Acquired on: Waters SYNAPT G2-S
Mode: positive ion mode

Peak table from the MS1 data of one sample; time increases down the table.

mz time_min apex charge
241.071 9.18 2.2e2 -
271.153 9.18 2.1e2 -
447.298 9.18 2.1e2 -
172.991 9.18 1.8e2 -
192.141 9.18 1.8e2 -
109.962 9.18 1.7e2 -
175.107 9.18 1.4e2 -
190.929 9.19 4.2e2 -
157.078 9.19 4.2e2 -
301.199 9.19 2.6e2 -
153.085 9.19 1.4e2 -
287.148 9.19 1.2e2 -
292.946 9.21 4.1e2 -
225.041 9.21 4.1e2 -
163.033 9.21 3.8e2 -
195.907 9.21 3.5e2 -
447.304 9.21 3.4e2 -
110.003 9.21 2.8e2 -
167.912 9.21 2.4e2 -
312.328 9.21 2.2e2 -
144.075 9.21 1.8e2 -
236.936 9.21 1.7e2 -
193.158 9.21 1.4e2 -
167.100 9.21 1.0e2 -
213.107 9.23 3.6e2 -
462.276 9.23 3.5e2 -
413.271 9.23 3.0e2 -
146.973 9.23 2.6e2 -
195.132 9.23 1.9e2 -
149.090 9.23 1.8e2 -
227.124 9.23 1.6e2 -
174.121 9.23 1.2e2 -
366.145 9.25 2.4e2 -
170.090 9.25 2.1e2 -
87.997 9.25 1.9e2 -
138.957 9.25 1.5e2 -
231.119 9.25 1.3e2 -
124.950 9.29 2.3e2 -
172.971 9.29 2.1e2 -
267.156 9.29 1.3e2 -
